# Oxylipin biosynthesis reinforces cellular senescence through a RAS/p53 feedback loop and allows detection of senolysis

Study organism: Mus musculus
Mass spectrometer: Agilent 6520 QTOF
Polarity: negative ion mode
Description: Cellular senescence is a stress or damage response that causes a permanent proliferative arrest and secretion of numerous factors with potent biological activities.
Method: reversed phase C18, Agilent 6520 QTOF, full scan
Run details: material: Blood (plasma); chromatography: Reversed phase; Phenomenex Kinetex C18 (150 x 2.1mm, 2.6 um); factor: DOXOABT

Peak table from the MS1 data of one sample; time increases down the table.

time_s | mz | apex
1756 | 817.680 | 2.3e3
1756 | 695.569 | 1.9e3
1756 | 878.733 | 1.9e3
1756 | 1007.783 | 1.8e3
1756 | 859.551 | 1.8e3
1756 | 631.560 | 1.7e3
1756 | 920.746 | 1.6e3
1756 | 976.800 | 1.4e3
1756 | 477.408 | 1.3e3
1757 | 535.493 | 3.2e3
1757 | 423.397 | 3.1e3
1757 | 492.329 | 2.8e3
1757 | 645.585 | 2.7e3
1757 | 631.577 | 2.4e3
1757 | 181.120 | 2.4e3
1757 | 707.591 | 2.3e3
1757 | 121.064 | 2.1e3
1757 | 279.229 | 1.9e3
1757 | 480.440 | 1.7e3
1757 | 84.012 | 1.7e3
1757 | 529.450 | 1.6e3
1757 | 463.396 | 1.3e3
1758 | 835.657 | 3.4e3
1758 | 698.562 | 3.2e3
1758 | 758.608 | 3.1e3
1758 | 809.641 | 2.9e3
1758 | 1007.771 | 2.8e3
1758 | 692.341 | 2.6e3
1758 | 903.706 | 2.5e3
1758 | 806.453 | 2.2e3
1758 | 215.135 | 2.2e3
1758 | 1079.805 | 2.1e3
1758 | 1047.785 | 2.1e3
1758 | 700.549 | 2.0e3
1758 | 141.049 | 2.0e3
1758 | 1039.753 | 2.0e3
1758 | 969.680 | 2.0e3
1758 | 951.736 | 2.0e3
1758 | 852.663 | 2.0e3
1758 | 525.385 | 2.0e3
1758 | 1051.801 | 1.9e3
1758 | 1093.829 | 1.8e3
1758 | 997.739 | 1.8e3
1758 | 932.738 | 1.8e3
1758 | 1027.756 | 1.6e3
1759 | 771.642 | 3.1e3
1759 | 157.050 | 2.9e3
1759 | 719.620 | 2.9e3
1759 | 893.731 | 2.2e3
1759 | 184.177 | 2.1e3
1759 | 892.741 | 1.8e3
1759 | 876.730 | 1.8e3
1759 | 1003.786 | 1.7e3
1759 | 1047.809 | 1.7e3
1759 | 1029.801 | 1.3e3
1760 | 195.128 | 2.6e3
1760 | 605.544 | 2.4e3
1760 | 715.599 | 2.3e3
1760 | 165.125 | 1.6e3
1760 | 985.768 | 1.2e3
1761 | 879.709 | 3.3e3
1761 | 735.590 | 2.9e3
1761 | 979.766 | 2.9e3
1761 | 719.608 | 2.7e3
1761 | 535.474 | 2.5e3
1761 | 993.785 | 2.3e3
1761 | 623.499 | 2.3e3
1761 | 541.395 | 2.1e3
1761 | 901.690 | 2.0e3
1761 | 1087.814 | 1.7e3
1762 | 565.515 | 3.3e3
1762 | 159.074 | 3.3e3
1762 | 675.600 | 2.6e3
1762 | 550.519 | 2.5e3
1762 | 1035.798 | 2.4e3
1762 | 933.753 | 2.3e3
1762 | 227.160 | 2.0e3
1762 | 810.665 | 1.9e3
1762 | 751.603 | 1.8e3
1762 | 1091.853 | 1.7e3
1762 | 651.555 | 1.6e3
1763 | 330.290 | 2.7e3
1763 | 889.737 | 2.6e3
1763 | 173.077 | 2.2e3
1763 | 509.428 | 2.2e3
1763 | 660.613 | 1.8e3
1763 | 790.666 | 1.7e3
1763 | 1064.818 | 1.4e3
1764 | 721.597 | 3.3e3
1764 | 691.585 | 3.2e3
1764 | 789.636 | 3.2e3
1764 | 737.581 | 3.0e3
1764 | 411.341 | 2.8e3
1764 | 623.490 | 2.6e3
1764 | 1037.776 | 2.4e3
1764 | 692.602 | 2.3e3
1764 | 895.693 | 2.3e3
1764 | 792.654 | 2.3e3
1764 | 1031.796 | 2.2e3
1764 | 967.696 | 2.0e3
1764 | 987.761 | 1.8e3
1764 | 1067.782 | 1.8e3
1765 | 759.660 | 2.4e3
1765 | 607.520 | 2.4e3
1765 | 662.598 | 2.1e3
1765 | 837.655 | 1.7e3
1765 | 973.791 | 1.7e3
1765 | 862.733 | 1.6e3
1766 | 125.024 | 2.5e3
1766 | 901.734 | 2.0e3
1766 | 917.735 | 2.0e3
1766 | 133.052 | 1.9e3
1766 | 481.407 | 1.8e3
1767 | 755.558 | 3.0e3
1767 | 825.621 | 2.9e3
1767 | 411.332 | 2.8e3
1767 | 678.596 | 2.5e3
1767 | 909.700 | 2.5e3
1767 | 874.695 | 2.3e3
1767 | 1121.838 | 2.3e3
1767 | 1009.764 | 2.2e3
1767 | 772.609 | 2.0e3
1767 | 1105.830 | 2.0e3
1767 | 241.135 | 1.9e3
1767 | 1008.760 | 1.8e3
1767 | 1041.767 | 1.7e3
1767 | 539.407 | 1.6e3
1768 | 779.661 | 3.0e3
1768 | 735.613 | 2.4e3
1768 | 801.641 | 2.2e3
1768 | 149.061 | 2.0e3
1768 | 811.662 | 1.8e3
1768 | 135.078 | 1.8e3
1768 | 766.540 | 1.7e3
1768 | 517.359 | 1.6e3
1768 | 1032.813 | 1.3e3
1769 | 493.443 | 3.1e3
1769 | 703.611 | 3.0e3
1769 | 804.605 | 3.0e3
1769 | 773.652 | 2.9e3
1769 | 109.029 | 2.6e3
1769 | 174.967 | 1.9e3
1769 | 690.615 | 1.7e3
1770 | 893.719 | 2.8e3
1770 | 1003.772 | 2.7e3
1770 | 923.705 | 2.6e3
1770 | 837.618 | 2.6e3
1770 | 801.599 | 2.6e3
1770 | 739.567 | 2.4e3
1770 | 425.347 | 2.1e3
1770 | 906.722 | 2.1e3
1770 | 1119.843 | 2.1e3
1770 | 826.620 | 2.0e3
1770 | 1093.829 | 2.0e3
1770 | 1107.834 | 1.9e3
1770 | 1015.784 | 1.7e3
1770 | 1103.861 | 1.7e3
1770 | 1145.873 | 1.7e3
1770 | 890.734 | 1.7e3
1770 | 1137.843 | 1.7e3
1770 | 797.613 | 1.6e3
1770 | 732.620 | 1.5e3
1771 | 807.666 | 3.3e3
1771 | 431.338 | 3.0e3
1771 | 635.579 | 2.7e3
1771 | 707.602 | 2.6e3
1771 | 706.616 | 2.3e3
1771 | 865.681 | 2.0e3
1771 | 1047.820 | 1.7e3
1771 | 1036.796 | 1.6e3
1772 | 702.562 | 2.4e3
1772 | 772.646 | 1.8e3
1772 | 800.660 | 1.5e3
1772 | 676.614 | 1.4e3
1773 | 823.650 | 3.1e3
1773 | 993.765 | 2.7e3
1773 | 257.938 | 2.6e3
1773 | 792.675 | 2.6e3
1773 | 778.652 | 2.5e3
1773 | 595.481 | 2.4e3
1773 | 609.503 | 2.2e3
1773 | 959.750 | 2.2e3
1773 | 1075.825 | 2.2e3
1773 | 1105.852 | 2.2e3
1773 | 650.592 | 2.1e3
1773 | 976.767 | 2.1e3
1773 | 664.604 | 1.9e3
1773 | 995.758 | 1.9e3
1773 | 878.708 | 1.8e3
1773 | 1022.784 | 1.7e3
1774 | 621.548 | 2.6e3
1774 | 662.607 | 2.4e3
1774 | 923.730 | 1.9e3
1774 | 529.452 | 1.8e3
1774 | 1045.825 | 1.8e3
1774 | 764.661 | 1.6e3
1774 | 589.512 | 1.5e3
1774 | 1009.780 | 1.4e3
1775 | 804.598 | 2.9e3
1775 | 619.553 | 2.8e3
